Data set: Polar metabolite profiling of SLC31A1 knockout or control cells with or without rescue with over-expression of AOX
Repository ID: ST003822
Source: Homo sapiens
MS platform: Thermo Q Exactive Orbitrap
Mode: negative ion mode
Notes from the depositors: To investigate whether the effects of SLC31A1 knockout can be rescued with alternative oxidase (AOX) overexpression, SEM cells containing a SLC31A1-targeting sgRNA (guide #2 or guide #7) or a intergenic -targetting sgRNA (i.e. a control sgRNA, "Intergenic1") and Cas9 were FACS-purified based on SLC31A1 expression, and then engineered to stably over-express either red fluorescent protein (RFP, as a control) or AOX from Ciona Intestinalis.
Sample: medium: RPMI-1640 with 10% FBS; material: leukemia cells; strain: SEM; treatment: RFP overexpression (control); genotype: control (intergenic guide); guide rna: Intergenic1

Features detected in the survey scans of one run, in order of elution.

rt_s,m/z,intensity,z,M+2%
559,237.062,6.9e4,-,-
561,230.067,8.8e4,-,-
561,74.025,7.4e5,-,-
561,104.035,5.0e5,-,-
561,489.069,4.0e5,-,-
561,278.999,2.6e5,-,-
561,451.090,2.2e5,-,-
561,142.015,2.0e5,-,-
561,153.031,1.9e5,-,-
561,488.074,1.7e5,-,-
561,362.026,1.1e5,-,-
561,515.089,9.9e4,-,-
561,278.003,9.7e4,-,-
561,241.218,8.8e4,-,-
561,447.060,8.4e4,-,-
561,362.110,8.0e4,-,-
561,377.046,6.7e4,-,-
562,363.058,2.6e5,-,-
562,279.061,2.0e5,1,-
562,451.095,1.1e5,-,-
562,328.051,7.6e4,-,-
562,426.956,4.5e5,-,-
562,344.061,4.0e5,-,-
562,405.068,3.9e5,-,-
562,203.020,2.4e5,-,-
562,273.025,2.1e5,-,-
562,317.033,1.9e5,-,-
562,159.030,1.7e5,-,-
562,322.078,1.7e5,-,-
562,154.995,1.0e5,-,-
562,116.983,9.9e4,-,-
562,476.072,8.9e4,-,-
562,293.176,8.8e4,-,-
562,555.122,8.6e4,-,-
562,299.041,8.4e4,-,-
562,228.051,7.3e4,-,-
562,591.103,7.1e4,-,-
562,394.068,7.0e4,-,-
562,289.038,7.0e4,-,-
562,243.062,6.9e4,-,-
